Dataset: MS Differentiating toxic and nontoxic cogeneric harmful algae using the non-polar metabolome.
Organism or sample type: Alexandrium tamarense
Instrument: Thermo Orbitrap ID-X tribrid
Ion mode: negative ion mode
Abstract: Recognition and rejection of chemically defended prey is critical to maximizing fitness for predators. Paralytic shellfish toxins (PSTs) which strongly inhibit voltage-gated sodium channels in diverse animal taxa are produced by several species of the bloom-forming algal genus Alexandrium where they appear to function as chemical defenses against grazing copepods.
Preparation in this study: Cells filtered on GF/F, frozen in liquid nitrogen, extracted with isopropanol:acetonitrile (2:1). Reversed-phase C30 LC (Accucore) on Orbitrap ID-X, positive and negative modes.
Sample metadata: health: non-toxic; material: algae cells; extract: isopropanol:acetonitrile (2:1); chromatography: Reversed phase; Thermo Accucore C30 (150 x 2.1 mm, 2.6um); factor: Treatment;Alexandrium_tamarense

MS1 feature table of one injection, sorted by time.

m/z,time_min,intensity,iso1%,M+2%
705.489,3.80,1.7e5,56,-
916.535,3.80,1.7e5,-,-
832.595,3.80,1.2e5,-,-
1712.179,3.81,1.3e5,-,-
667.469,3.81,1.1e5,-,-
1897.246,3.81,1.4e5,153,98
1649.208,3.83,2.2e5,20,-
837.568,3.84,1.8e5,-,-
851.624,3.85,1.4e5,-,-
1634.163,3.85,1.2e5,102,-
784.560,3.86,2.7e5,72,27
837.652,3.86,1.5e5,-,-
836.574,3.86,1.4e5,-,-
836.564,3.87,2.8e5,-,-
784.574,3.87,2.3e5,71,31
1544.161,3.87,2.0e5,110,56
1468.091,3.87,1.1e5,91,-
1713.182,3.88,1.3e5,-,-
173.435,3.89,2.0e5,-,-
742.503,3.89,1.9e5,-,-
1505.071,3.89,1.6e5,102,-
784.553,3.89,1.4e5,-,-
785.558,3.89,1.4e5,53,-
985.508,3.89,1.0e5,-,-
619.375,3.90,1.5e5,-,-
746.542,3.90,1.4e5,-,-
935.554,3.90,1.1e5,84,-
756.518,3.91,1.5e5,48,-
972.627,3.92,4.0e5,57,17
631.334,3.92,2.3e5,36,-
700.477,3.92,1.7e5,35,-
565.047,3.92,9.9e4,-,-
585.328,3.93,6.5e5,25,12
669.450,3.93,4.2e5,-,-
1552.070,3.93,2.4e5,71,48
875.562,3.93,1.3e5,64,-
749.480,3.93,1.1e5,-,-
837.584,3.93,1.0e5,-,-
811.475,3.93,2.4e5,56,27
1487.982,3.93,2.1e5,102,43
622.461,3.93,1.3e5,-,-
1331.982,3.93,1.2e5,-,-
1615.129,3.94,6.0e5,124,60
1624.114,3.94,3.1e5,85,48
745.511,3.94,2.5e5,55,38
1681.993,3.94,1.7e5,108,98
586.484,3.94,1.4e5,-,-
1043.561,3.94,1.3e5,74,-
1433.002,3.95,3.2e5,110,48
843.412,3.95,2.9e5,36,-
746.467,3.95,1.5e5,40,-
929.525,3.96,5.3e5,51,24
158.975,3.96,4.3e5,-,-
1013.514,3.96,3.4e5,87,29
975.515,3.96,2.4e5,75,-
231.932,3.96,2.3e5,-,-
871.558,3.96,2.3e5,55,-
1667.002,3.96,1.8e5,54,-
674.477,3.96,1.6e5,-,-
797.534,3.96,1.5e5,-,-
1123.664,3.96,1.5e5,70,-
1738.043,3.96,1.1e5,117,74
800.569,3.96,1.0e5,-,-
878.528,3.97,4.0e5,47,-
996.658,3.97,3.5e5,85,31
863.530,3.97,2.4e5,43,-
1654.055,3.97,2.3e5,103,56
670.453,3.97,2.3e5,-,-
1459.018,3.97,1.9e5,74,-
917.544,3.97,1.2e5,-,-
861.534,3.97,1.2e5,-,-
1567.092,3.98,4.1e5,79,46
1780.145,3.98,3.1e5,131,64
597.452,3.98,2.1e5,-,-
1167.927,3.98,1.6e5,81,-
1107.318,3.98,1.5e5,37,-
772.514,3.98,1.4e5,-,-
750.552,3.98,1.4e5,-,-
1040.902,3.98,1.3e5,-,-
173.436,3.99,1.6e5,-,-
951.507,3.99,1.3e5,-,-
584.418,4.00,2.7e5,29,-
864.546,4.00,1.6e5,-,-
715.500,4.00,1.5e5,-,-
1066.917,4.00,1.2e5,-,-
784.574,4.01,3.7e5,73,-
883.848,4.01,3.0e5,57,29
909.580,4.01,1.9e5,61,-
712.492,4.01,1.6e5,59,-
786.530,4.01,1.2e5,63,-
687.557,4.01,1.1e5,64,-
1658.089,4.01,1.0e5,-,-
970.526,4.02,2.1e5,38,-
486.428,4.02,2.0e5,41,-
717.495,4.02,1.6e5,-,-
1173.714,4.02,1.5e5,77,-
935.554,4.02,1.3e5,-,-
949.570,4.03,2.9e5,52,-
649.449,4.03,2.8e5,45,-
912.582,4.03,2.2e5,-,-
700.492,4.03,2.0e5,-,-
850.569,4.03,2.0e5,53,-
911.482,4.03,1.5e5,64,-
914.598,4.03,1.5e5,49,-
1638.129,4.04,2.2e5,105,50
537.426,4.05,3.1e5,45,-
761.498,4.05,1.8e5,41,-
1548.119,4.05,1.2e5,90,-
971.554,4.05,1.1e5,70,-
798.574,4.05,5.9e5,45,10
839.514,4.05,2.8e5,38,-
1712.188,4.05,2.6e5,104,67
1621.186,4.05,1.6e5,131,-
885.504,4.05,1.6e5,52,-
1366.980,4.05,1.3e5,-,-
1644.188,4.06,4.8e5,119,63
561.419,4.06,2.2e5,-,-
765.483,4.06,1.3e5,-,-
724.480,4.06,1.2e5,-,-
1173.762,4.06,1.1e5,71,-
889.577,4.07,6.4e5,52,20
1479.090,4.07,2.3e5,87,43
1003.583,4.07,2.0e5,60,-
925.567,4.07,1.5e5,43,-
1221.783,4.08,2.6e5,72,42
1616.111,4.09,2.8e5,66,52
1175.777,4.09,1.4e5,94,-
882.559,4.10,1.7e5,71,-
1030.522,4.10,1.5e5,80,-
1015.529,4.11,2.3e5,63,15
873.537,4.11,1.8e5,55,-
985.519,4.11,1.8e5,86,-
701.499,4.11,1.3e5,-,-
649.483,4.11,1.1e5,-,-
861.502,4.12,4.8e5,40,19
969.524,4.12,2.9e5,-,-
495.454,4.12,2.7e5,37,-
967.508,4.12,2.5e5,86,-
731.489,4.12,2.4e5,-,-
159.975,4.12,1.8e5,-,-
913.586,4.12,1.6e5,-,-
933.538,4.12,1.5e5,43,-
1593.111,4.12,1.5e5,93,75
745.481,4.12,1.5e5,-,-
1018.585,4.12,1.3e5,-,-
719.466,4.12,1.3e5,-,-
527.412,4.12,1.0e5,-,-
537.018,4.12,9.8e4,-,-
775.496,4.13,3.5e5,51,-
999.534,4.13,3.1e5,72,26
399.009,4.13,1.4e5,-,-
774.500,4.13,1.3e5,-,-
1041.545,4.13,1.2e5,85,-
276.992,4.13,1.2e5,-,-
156.981,4.13,1.1e5,-,-
935.554,4.14,4.4e5,70,20
767.532,4.14,2.9e5,49,-
732.494,4.14,2.1e5,-,-
947.555,4.14,1.4e5,49,-
750.496,4.14,1.3e5,72,-
197.808,4.14,1.1e5,-,-
733.502,4.15,5.9e5,44,9
814.525,4.15,2.2e5,-,-
632.489,4.15,2.0e5,66,-
1571.055,4.15,1.3e5,-,-
1460.049,4.15,1.1e5,104,-
702.484,4.15,1.0e5,-,-
889.549,4.16,6.1e5,57,16
636.476,4.16,2.3e5,39,34
892.540,4.16,2.1e5,89,29
645.450,4.16,1.6e5,-,-
759.518,4.17,4.0e5,51,14
812.509,4.17,3.2e5,57,35
776.532,4.17,2.1e5,49,-
1600.078,4.17,1.6e5,112,-
817.548,4.17,1.3e5,61,-
600.499,4.17,1.2e5,36,-
890.525,4.17,6.0e5,65,-
858.610,4.17,4.3e5,67,18
936.515,4.17,3.4e5,63,-
762.508,4.18,3.6e5,49,-
760.483,4.18,2.6e5,51,-
714.493,4.19,4.1e5,34,12
861.560,4.19,1.7e5,50,-
387.026,4.19,1.3e5,-,-
351.008,4.19,1.1e5,-,-
838.569,4.21,6.6e5,54,13
870.610,4.21,3.4e5,50,23
583.414,4.21,1.8e5,-,-
870.592,4.21,1.3e5,71,-
952.546,4.21,1.2e5,71,-
852.584,4.21,9.9e4,-,-
813.490,4.22,2.1e5,50,-
906.556,4.22,1.7e5,79,32
792.561,4.22,1.6e5,66,-
924.552,4.22,1.2e5,92,-
241.011,4.22,1.2e5,-,-
800.545,4.23,4.0e5,51,43
821.542,4.23,3.1e5,-,-
734.467,4.23,2.9e5,41,-
764.568,4.23,1.9e5,31,-
946.549,4.23,1.3e5,-,-
961.610,4.23,1.0e5,-,-
838.551,4.23,1.0e5,66,-
688.477,4.24,3.4e5,45,-
724.573,4.24,3.3e5,37,-
701.480,4.24,2.4e5,-,-
830.615,4.24,2.1e5,53,-
610.460,4.24,1.8e5,52,41
873.561,4.24,1.5e5,40,-
574.484,4.24,1.4e5,-,-
690.531,4.25,2.5e5,44,-
1231.716,4.25,2.1e5,61,33
908.611,4.25,1.6e5,67,-
1050.520,4.25,1.3e5,91,-
1015.529,4.25,1.2e5,81,-
299.099,4.26,4.5e5,-,-
917.544,4.26,4.1e5,61,17
832.616,4.26,3.1e5,67,-
675.465,4.26,2.0e5,-,-
495.454,4.26,1.9e5,31,-
479.091,4.26,1.2e5,-,-
403.001,4.26,9.8e4,-,-
707.489,4.27,6.3e5,56,13
821.467,4.27,4.6e5,49,15
969.524,4.27,2.5e5,66,29
819.484,4.27,2.5e5,-,-
949.498,4.27,2.1e5,66,-
697.460,4.27,1.9e5,52,40
846.610,4.27,1.4e5,-,-
977.492,4.27,1.1e5,-,-
911.520,4.28,6.4e5,61,19
634.505,4.28,4.7e5,52,-
383.353,4.28,3.8e5,29,-
1550.087,4.28,3.7e5,99,49
1057.577,4.28,3.6e5,95,38
789.511,4.28,3.3e5,56,-
933.518,4.28,2.6e5,47,-
967.508,4.28,2.2e5,75,-
702.493,4.28,1.2e5,-,-
1043.560,4.28,9.8e4,67,-
999.534,4.29,3.5e5,-,-
630.477,4.29,3.3e5,34,-
1287.733,4.29,3.6e5,52,22
589.450,4.29,3.2e5,33,-
759.527,4.29,2.8e5,-,-
649.552,4.29,2.5e5,48,-
814.532,4.29,1.6e5,-,-
1121.334,4.29,1.6e5,58,-
341.145,4.29,1.3e5,-,-
820.487,4.29,1.3e5,-,-
922.552,4.29,1.2e5,66,-
806.542,4.30,2.7e5,54,-
933.539,4.30,1.7e5,88,-
664.516,4.30,1.4e5,-,-
212.911,4.30,1.2e5,-,-
997.647,4.31,6.2e5,70,24
1423.054,4.31,4.6e5,72,37
875.529,4.31,1.7e5,66,-
547.022,4.31,9.8e4,-,-
250.995,4.32,1.1e5,-,-
335.013,4.32,1.0e5,-,-
195.811,4.33,3.0e5,-,-
1342.025,4.33,2.6e5,91,-
866.600,4.33,1.6e5,60,-
1364.007,4.33,1.0e5,70,-
197.808,4.34,4.3e5,-,-
830.555,4.34,2.7e5,46,-
199.805,4.34,1.8e5,-,-
636.476,4.34,1.6e5,29,-
760.483,4.34,1.3e5,-,-
823.558,4.35,2.0e5,42,-
828.540,4.35,1.4e5,-,-
782.496,4.35,1.1e5,63,-
332.998,4.35,1.1e5,-,-
872.626,4.36,3.9e5,54,21
345.104,4.36,2.2e5,-,-
806.483,4.36,2.2e5,46,-
874.471,4.36,1.3e5,-,-
405.071,4.36,1.2e5,-,-
1344.031,4.36,1.0e5,-,-
675.568,4.37,4.6e5,54,-
1383.016,4.37,3.4e5,87,55
785.542,4.37,2.1e5,55,-
521.470,4.37,1.6e5,-,-
749.473,4.38,2.3e5,50,-
170.833,4.38,1.4e5,-,-
168.836,4.38,1.1e5,-,-
1470.012,4.39,4.6e5,114,76
1000.537,4.39,3.2e5,-,-
852.584,4.39,2.7e5,48,-
971.554,4.39,2.4e5,62,-
869.499,4.39,1.9e5,59,-
986.558,4.39,1.8e5,84,-
743.532,4.39,1.8e5,-,-
774.495,4.39,1.5e5,44,-
1498.005,4.39,1.5e5,90,-
832.499,4.39,1.5e5,36,-
483.454,4.39,1.4e5,40,-
764.512,4.40,4.2e5,56,-
293.176,4.40,3.1e5,-,-
1347.958,4.40,2.3e5,80,46
1409.032,4.40,1.8e5,109,-
439.380,4.40,1.3e5,-,-
660.521,4.40,1.2e5,-,-
842.556,4.40,1.0e5,-,-
174.956,4.40,1.0e5,-,-
1260.016,4.41,3.2e5,70,26
719.452,4.41,2.3e5,-,-
1027.565,4.41,2.1e5,79,-
821.534,4.41,1.1e5,-,-
691.563,4.41,9.9e4,-,-
981.487,4.41,3.4e5,78,-
1011.498,4.41,1.9e5,67,-
721.503,4.41,1.6e5,61,-
367.264,4.41,1.4e5,-,-
677.547,4.41,1.2e5,-,-
607.458,4.41,1.0e5,-,-
660.501,4.42,5.9e5,60,23
997.519,4.42,5.2e5,54,-
1185.994,4.42,4.8e5,74,32
1039.596,4.42,3.1e5,-,-
772.522,4.42,2.2e5,-,-
659.505,4.42,1.8e5,-,-
642.490,4.42,1.7e5,-,-
766.505,4.42,1.5e5,-,-
1028.887,4.42,1.5e5,-,-
1184.997,4.42,1.5e5,-,-
731.522,4.42,1.3e5,-,-
770.480,4.42,1.2e5,-,-
746.488,4.43,2.3e5,56,-
910.590,4.43,1.4e5,61,-
815.506,4.43,1.3e5,-,-
882.683,4.43,1.2e5,-,-
294.179,4.43,1.0e5,-,-
915.546,4.44,4.5e5,53,18
173.436,4.44,2.0e5,-,-
1437.066,4.44,2.0e5,85,51
800.547,4.44,1.8e5,-,-
640.515,4.44,1.4e5,-,-
724.402,4.44,1.0e5,-,-
1486.043,4.44,9.9e4,69,-
755.532,4.45,3.3e5,66,-
636.277,4.45,2.3e5,-,-
689.547,4.45,1.9e5,43,-
415.021,4.45,1.0e5,-,-
988.519,4.46,1.3e5,-,-
1576.095,4.47,4.6e5,95,51
909.509,4.47,2.1e5,65,-
686.467,4.47,1.3e5,-,-
847.444,4.48,3.7e5,56,-
871.465,4.48,3.5e5,34,-
1714.057,4.48,2.7e5,73,60
231.932,4.48,2.7e5,-,-
1040.599,4.48,2.2e5,30,28
821.533,4.48,1.9e5,-,-
1522.061,4.48,1.4e5,94,-
688.425,4.49,3.1e5,44,-
765.483,4.49,2.1e5,-,-
706.436,4.49,1.8e5,66,-
1125.680,4.49,1.7e5,74,-
837.529,4.50,5.4e5,55,38
485.274,4.50,3.7e5,-,-
1213.984,4.50,3.4e5,74,26
1074.780,4.50,2.2e5,92,-
688.448,4.50,2.0e5,-,-
728.514,4.50,1.9e5,35,-
1570.058,4.50,1.6e5,88,44
1231.716,4.50,1.2e5,102,-
801.526,4.50,1.2e5,-,-
1216.985,4.50,1.1e5,-,-
1080.634,4.51,4.5e5,79,25
689.511,4.51,2.1e5,-,-
864.548,4.51,1.8e5,-,-
439.252,4.51,1.1e5,-,-
779.535,4.51,9.8e4,-,-
750.489,4.52,4.3e5,-,-
963.586,4.52,3.4e5,59,30
703.563,4.52,3.3e5,24,-
1601.163,4.52,2.7e5,74,47
1001.550,4.52,1.8e5,82,-
1386.009,4.52,1.7e5,86,-
674.464,4.52,1.6e5,-,-
856.572,4.52,1.5e5,28,-
947.554,4.52,1.4e5,-,-
1462.133,4.52,1.4e5,106,-
841.578,4.52,1.3e5,43,-
967.634,4.52,1.2e5,-,-
843.561,4.52,1.1e5,52,-
1371.030,4.52,1.1e5,98,-
799.530,4.52,1.1e5,-,-
933.539,4.52,4.8e5,62,-
771.451,4.52,3.3e5,56,-
505.352,4.52,2.8e5,-,-
159.975,4.52,2.4e5,-,-
523.360,4.52,2.1e5,55,-
1043.561,4.52,1.7e5,54,-
1027.565,4.52,1.5e5,102,-
737.498,4.52,1.3e5,-,-
991.581,4.52,1.3e5,49,-
